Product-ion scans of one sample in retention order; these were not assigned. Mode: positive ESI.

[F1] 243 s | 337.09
98.93 8
101.90 31
116.94 6
119.92 17
134.96 5
137.93 9
147.01 3
152.97 2
155.95 9
164.91 2
176.96 3
177.02 5
179.93 39
181.93 2
182.92 3
194.97 15
196.97 6
197.95 72
198.96 4
199.94 3
200.93 2
212.98 4
215.96 100
216.96 2
217.96 6
219.95 2
257.96 5
275.97 5

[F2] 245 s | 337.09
98.93 16
101.90 43
116.94 4
119.92 14
120.94 3
134.96 7
137.93 12
144.99 3
147.01 3
155.95 12
176.96 4
177.03 4
178.95 3
179.93 39
181.93 4
194.97 12
196.97 6
197.95 82
198.96 3
199.94 6
200.93 3
212.99 7
214.98 4
215.96 100
216.96 6
217.96 6
257.96 8
275.97 4

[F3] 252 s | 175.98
76.95 5
85.95 24
87.45 5
94.96 67
95.46 2
95.96 4
96.46 6
99.44 6
103.97 24
106.96 3
108.45 48
108.95 2
109.45 6
109.94 2
115.96 33
116.47 2
116.96 4
117.46 100
117.96 5
118.46 11
118.95 2
119.45 2
124.97 27
125.47 2
125.97 3
126.46 9
145.97 4

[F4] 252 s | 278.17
91.01 53
105.03 52
115.01 15
117.03 76
118.03 8
129.03 27
141.03 10
155.05 40
156.05 9
178.05 24
179.06 16
184.04 8
191.06 100
192.06 27
193.07 14
199.07 90
200.07 15
203.06 26
204.07 32
205.07 56
206.08 15
217.07 12
218.08 78
219.09 11
231.10 8
233.11 93
234.11 19
278.17 44

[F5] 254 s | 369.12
88.99 2
116.99 8
136.02 4
137.02 7
144.99 82
146.00 8
149.02 14
151.04 5
152.95 2
161.03 10
162.03 2
170.92 3
172.92 3
177.02 100
178.03 13
188.94 3
190.93 5
208.95 2
219.04 3
221.03 3
247.06 3
248.95 3
250.94 3
253.07 12
285.10 16
286.10 4

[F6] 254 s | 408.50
88.03 3
114.05 4
132.06 100
133.07 6
148.99 15
193.02 12

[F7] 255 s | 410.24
88.03 4
114.05 10
132.06 100
133.07 5
148.99 15
193.02 11
197.95 3
215.96 7
333.16 2
410.24 2

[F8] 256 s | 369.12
116.99 9
134.94 3
137.02 6
144.99 57
149.02 7
151.04 3
152.91 2
161.03 12
170.93 5
177.02 100
178.03 9
188.94 5
219.04 2
225.07 3
232.93 3
247.07 3
250.94 2
253.07 12
285.10 10

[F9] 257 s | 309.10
74.88 3
91.01 3
107.01 3
119.01 22
120.01 2
131.01 7
147.01 100
148.01 9
152.91 13
154.91 5
170.92 17
172.92 6
188.94 18
189.03 3
190.93 7
206.95 2
209.09 3
225.07 12

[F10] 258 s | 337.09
98.93 7
101.90 35
116.94 5
116.99 6
119.01 12
119.92 15
131.01 7
134.96 5
137.93 13
144.99 43
147.01 97
149.02 8
155.95 10
176.96 7
177.02 71
179.93 42
194.97 16
195.05 9
196.97 10
197.95 92
198.96 5
199.95 7
212.99 9
215.96 100
217.96 6
223.05 19
255.08 23
275.97 7

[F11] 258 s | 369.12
116.99 8
117.99 2
137.02 7
144.99 69
145.99 9
147.00 2
149.03 9
151.04 4
152.91 2
161.03 18
165.04 2
170.92 3
175.04 3
177.02 100
178.03 8
188.94 2
219.04 4
221.03 3
225.07 5
250.94 3
253.06 14
254.07 3
259.08 2
285.09 15
286.10 3

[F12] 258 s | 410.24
88.03 9
101.91 4
104.99 6
114.05 11
132.06 100
147.01 6
148.99 34
177.03 4
179.93 9
193.02 11
197.94 24
215.96 17
241.01 4
257.96 8
285.04 6
289.12 4
292.97 12
310.98 5
331.07 5
333.15 7
349.01 5
401.08 5
410.24 5

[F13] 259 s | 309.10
91.01 4
107.01 2
119.01 21
120.01 2
131.01 8
147.01 100
148.01 10
152.91 6
154.91 3
170.92 11
172.92 3
188.94 8
189.03 2
190.93 3
209.09 4
225.07 10
226.07 2

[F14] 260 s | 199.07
105.03 5
118.94 2
131.02 9
134.02 3
156.02 2
157.03 11
158.04 10
182.04 4
183.05 2
184.04 100
185.05 8
199.07 86

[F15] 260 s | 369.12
116.99 11
136.01 4
137.02 13
144.99 55
146.00 8
149.02 11
151.04 5
161.03 11
175.04 3
177.02 100
178.03 12
219.04 2
225.07 4
253.06 10
254.07 3
285.09 14
286.10 3

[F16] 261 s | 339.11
91.01 3
101.90 2
116.99 10
119.01 19
131.01 8
136.01 3
137.02 4
144.99 50
146.00 5
147.01 100
148.01 10
149.02 11
151.04 3
161.03 4
177.02 72
178.03 6
189.03 3
195.05 7
197.95 3
215.96 3
219.04 2
223.05 21
224.06 4
255.08 17
256.08 3

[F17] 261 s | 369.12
116.99 12
136.01 4
137.02 6
144.99 62
146.00 6
149.02 9
151.04 5
161.03 13
177.02 100
178.03 12
219.04 4
221.04 3
225.07 4
253.07 12
254.07 3
285.09 13
286.10 3

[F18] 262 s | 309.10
74.88 11
78.97 5
91.01 7
107.01 5
119.01 17
131.01 10
144.99 6
147.01 100
148.01 13
152.91 35
154.91 8
170.92 42
172.92 14
188.94 47
189.03 5
190.93 22
206.95 10
209.09 5
225.07 12
235.98 4
237.02 5
248.95 7
249.03 4
251.00 4
253.99 5
255.00 7
267.03 8
269.01 4

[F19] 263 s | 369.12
116.99 11
136.01 4
137.02 5
144.99 68
146.00 8
149.02 10
151.04 5
161.03 14
177.02 100
178.03 11
219.04 2
221.04 2
225.07 4
253.06 12
254.07 3
285.09 12

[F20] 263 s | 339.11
91.01 3
116.99 10
119.01 18
131.01 9
136.01 3
137.02 5
144.99 52
146.00 6
147.01 100
148.01 10
149.02 11
151.04 4
161.03 4
177.02 69
178.03 6
189.03 3
195.05 9
197.95 2
219.04 3
223.05 23
224.06 4
255.08 19
256.09 4

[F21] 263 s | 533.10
137.03 4
144.99 4
177.02 6
236.99 3
253.99 7
254.99 3
336.11 5
380.04 3
395.08 5
413.08 56
414.09 13
431.09 100
432.10 22
435.09 3
471.05 3
473.09 11
474.08 3
491.10 4
533.29 3

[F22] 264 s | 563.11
199.07 7
251.00 3
253.99 2
254.99 2
268.00 3
269.01 4
270.02 3
368.04 2
407.07 3
410.05 2
425.08 9
427.10 2
443.09 44
444.10 12
445.11 5
461.11 100
462.11 21
463.11 5
503.10 17
504.11 5
521.11 3

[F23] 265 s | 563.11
177.02 3
199.07 5
254.99 2
268.01 2
269.01 5
336.11 4
407.07 3
410.06 5
425.08 10
426.08 2
443.10 44
444.10 9
445.10 3
461.10 100
462.11 27
463.11 6
503.10 21
504.11 7
521.11 6

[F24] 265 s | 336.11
98.93 13
101.90 20
116.94 11
119.01 6
119.92 12
131.01 5
134.96 6
137.93 5
144.99 16
147.01 25
155.95 4
176.96 8
177.02 21
178.96 5
179.93 17
194.97 18
195.97 8
196.97 9
197.95 41
198.96 4
212.99 11
213.99 6
214.98 3
215.96 46
223.05 10
255.08 12
308.07 4
336.11 100

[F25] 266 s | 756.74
177.02 29
178.03 4
245.06 2
285.09 8
369.12 14
370.12 3
388.10 23
388.60 13
389.10 4
391.11 100
392.11 14
397.10 51
397.60 29
398.11 7
398.61 3
406.11 2
409.12 7
425.08 4
443.10 6
461.11 5
572.17 12
572.67 7
573.17 5
599.16 3

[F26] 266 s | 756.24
144.99 2
177.02 43
178.03 4
245.06 5
285.09 6
286.10 2
369.12 18
388.10 33
388.60 15
389.10 4
391.10 100
392.11 13
397.10 70
397.61 29
398.11 10
398.61 3
399.10 3
406.11 2
409.12 9
425.08 3
443.09 6
461.10 4
572.17 12
572.67 9
573.18 4
599.16 3

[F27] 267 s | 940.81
177.02 30
178.03 5
245.06 5
285.09 9
369.12 46
370.12 11
388.10 45
388.60 20
389.10 8
391.10 5
397.10 100
397.60 51
398.10 13
398.61 3
399.10 3
406.11 4
408.61 3
443.09 4
572.17 84
572.67 58
573.17 28
573.67 9
574.17 4
775.21 19
776.21 9
793.22 22
794.22 9
795.23 3

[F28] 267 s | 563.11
177.02 4
199.07 7
251.00 2
269.01 6
378.03 2
393.05 2
407.07 4
410.06 2
425.09 8
443.09 53
444.10 14
445.10 6
461.11 100
462.11 23
463.11 5
485.09 3
503.10 22
504.10 6
521.11 6
560.41 4
561.41 2

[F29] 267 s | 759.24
144.99 6
161.02 3
177.02 47
178.03 7
285.10 6
369.12 8
388.10 11
388.60 8
389.10 3
391.11 100
392.11 25
393.11 5
397.10 33
397.61 13
398.11 3
399.10 2
409.12 6
425.08 6
443.09 11
444.10 3
461.11 11
462.11 3
569.09 2
572.67 3
599.15 4
617.17 3

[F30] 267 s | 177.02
76.95 5
85.95 21
86.95 2
87.45 5
88.99 2
90.44 2
94.96 71
95.96 4
96.46 5
96.96 2
99.44 6
100.96 7
103.97 25
106.96 4
108.45 50
108.95 2
109.45 5
115.96 39
116.46 2
116.96 5
117.46 100
117.96 6
118.46 11
119.45 3
124.97 28
125.97 4
126.46 10
145.97 5

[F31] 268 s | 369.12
116.99 11
136.01 4
137.02 4
144.99 67
146.00 6
149.02 10
151.04 5
161.03 13
177.02 100
178.03 11
219.04 2
221.04 3
225.07 4
253.07 13
254.07 3
285.09 12
286.10 3

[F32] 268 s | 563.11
177.02 2
199.07 5
251.00 3
252.01 3
269.01 3
270.02 3
392.05 3
425.09 7
443.09 44
444.10 10
445.11 4
461.11 100
462.11 21
463.11 4
503.10 20
504.10 6
505.09 2
521.12 4
522.12 2
560.41 23
561.42 9

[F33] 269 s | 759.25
144.99 6
154.95 3
177.02 23
178.03 4
285.09 9
369.12 8
388.10 7
388.60 4
389.11 4
391.11 100
392.11 27
393.13 3
395.03 2
397.10 12
397.60 8
409.12 6
410.12 2
425.08 5
443.09 7
459.06 2
461.11 7
462.10 3
572.16 3
605.03 2
757.23 2

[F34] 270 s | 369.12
116.99 10
136.01 5
137.02 4
144.99 65
146.00 7
149.02 9
151.04 5
161.03 14
177.02 100
178.03 12
219.04 3
221.04 3
225.07 5
253.07 12
254.07 3
285.09 12
286.10 3

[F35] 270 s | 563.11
177.02 2
199.07 8
251.00 3
269.01 6
336.11 2
337.09 2
395.03 2
407.07 3
410.06 6
425.08 11
426.09 2
443.09 38
444.10 7
461.11 100
462.11 22
463.11 7
503.10 19
504.10 3
521.11 6
560.41 29
561.41 15
563.37 2

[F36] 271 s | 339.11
101.90 22
116.99 9
119.01 21
119.92 8
131.01 8
144.99 54
146.00 7
147.01 100
148.01 7
149.02 9
151.05 6
161.03 6
177.02 59
178.03 7
179.93 8
180.95 6
182.98 5
195.05 11
197.95 32
198.95 8
199.95 11
215.96 27
216.97 7
217.96 16
223.05 30
224.05 5
255.08 22
337.09 8

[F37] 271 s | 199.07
124.00 2
131.02 5
142.02 3
157.04 8
158.04 6
182.04 4
183.04 4
184.04 100
185.05 10
199.07 88

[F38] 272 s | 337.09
98.93 17
101.91 35
116.94 15
119.92 17
131.01 3
134.96 10
137.93 11
144.99 18
147.01 24
155.95 11
176.96 11
177.02 15
178.95 5
179.93 41
182.92 6
194.97 18
195.05 3
196.97 6
197.95 76
198.96 4
199.95 5
212.98 11
214.98 5
215.96 100
223.05 6
257.96 4
308.07 3
337.10 7

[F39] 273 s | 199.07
105.03 2
130.03 3
131.02 12
155.02 3
156.02 5
157.04 13
158.04 9
182.04 3
183.04 3
184.04 93
185.05 12
186.05 2
199.07 100

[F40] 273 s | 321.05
78.97 33
105.02 10
116.99 14
133.03 32
135.04 28
144.99 31
146.00 11
162.94 16
177.02 100
178.03 15
180.96 28
180.99 13
186.90 10
198.97 18
199.98 13
236.98 19
249.02 20
251.00 12
252.00 11
253.99 20
255.00 24
259.99 15
267.04 62
268.01 30
269.01 32
270.02 10
279.16 16
285.05 14

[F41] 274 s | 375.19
126.98 2
154.98 3
179.02 5
194.05 2
195.05 4
211.05 15
212.06 3
287.09 2
302.12 3
315.13 3
319.12 12
343.16 49
344.16 13
345.16 3
358.18 100
359.19 24
360.18 7
375.19 88

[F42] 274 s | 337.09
98.93 14
101.91 46
116.94 11
119.92 20
120.94 4
134.96 6
137.93 10
144.99 19
147.01 27
155.95 18
176.96 9
177.02 20
178.96 7
179.93 38
194.97 24
196.97 12
197.95 81
198.96 7
199.94 5
212.98 13
214.98 6
215.96 100
217.96 7
223.05 8
255.08 7
257.96 6
275.97 5
337.10 4

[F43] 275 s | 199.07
72.03 2
105.03 5
130.03 2
131.02 9
142.01 3
143.02 2
156.03 2
157.04 10
158.04 8
182.04 4
183.04 2
184.04 80
185.05 11
199.07 100

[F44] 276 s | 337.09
98.93 11
101.90 39
116.95 6
119.92 17
134.96 4
137.93 12
144.99 11
147.01 20
155.95 10
176.96 7
177.02 14
179.93 33
180.95 4
194.97 16
196.97 6
197.95 62
198.96 6
199.94 4
200.94 5
212.98 7
214.98 3
215.96 100
216.97 4
217.96 4
223.05 4
257.96 6
275.97 7
337.09 5

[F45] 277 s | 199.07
105.03 3
118.46 2
128.01 3
131.03 2
142.01 2
157.04 9
158.04 7
182.04 2
183.04 3
184.04 100
185.05 12
199.07 66

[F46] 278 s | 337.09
98.93 12
101.91 46
102.93 4
116.94 10
119.92 24
134.96 6
137.93 14
144.99 10
147.01 18
152.97 6
155.95 8
176.96 7
177.03 11
178.95 6
179.93 33
194.97 14
196.97 13
197.95 80
198.97 7
199.94 6
200.93 5
212.98 8
214.98 6
215.96 100
216.96 4
217.96 6
257.96 7
337.09 7

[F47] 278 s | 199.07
73.03 2
105.02 7
128.01 3
130.03 3
131.02 6
155.02 4
157.04 12
158.04 8
182.04 6
183.04 3
184.04 100
185.05 18
199.07 79

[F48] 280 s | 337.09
98.93 17
101.90 39
102.93 5
116.94 9
119.01 4
119.92 25
134.96 9
137.93 11
144.99 7
147.01 17
155.95 11
176.96 8
177.02 12
178.96 8
179.93 33
194.97 19
196.97 8
197.95 87
198.95 7
200.93 4
212.99 9
214.98 9
215.96 100
216.97 6
217.95 5
223.05 5
257.96 5
337.09 5

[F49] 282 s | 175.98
76.95 5
78.44 3
85.95 24
86.95 2
87.45 5
94.96 78
95.96 5
96.46 7
99.44 6
100.96 4
103.97 30
106.96 3
108.45 44
108.95 2
109.45 4
109.94 2
115.96 33
116.47 2
116.96 4
117.46 100
117.96 7
118.46 8
124.97 26
125.97 3
126.46 13
145.97 4

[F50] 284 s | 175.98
76.95 6
85.95 24
87.45 5
94.96 82
95.46 3
95.96 6
96.46 6
99.44 7
100.96 3
103.97 34
106.96 3
108.45 51
108.95 3
109.45 5
109.95 3
115.96 33
116.47 2
116.96 5
117.46 100
117.96 7
118.46 11
118.95 3
119.45 3
124.97 27
125.97 3
126.46 10
126.97 2
145.97 4

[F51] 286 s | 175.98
76.95 4
85.95 24
87.45 4
94.96 75
95.46 3
95.96 5
96.46 5
99.44 6
100.96 6
103.97 29
106.96 3
108.45 52
108.95 2
109.45 5
115.96 37
116.96 4
117.46 100
117.96 7
118.46 11
119.46 3
124.97 26
125.97 3
126.46 12
145.97 5

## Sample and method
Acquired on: impact HD
Preparation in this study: Cultures in diluted BHI, anaerobic, 48 h; extracted with 50% methanol-water; UltiMate 3000 UPLC, Kinetex C18 column (50x2.1 mm, 1.7 um), Maxis Impact Q-TOF, ESI positive mode.
Sample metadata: run type: standard; material: chemical mixture standard (5 uM)
Dataset: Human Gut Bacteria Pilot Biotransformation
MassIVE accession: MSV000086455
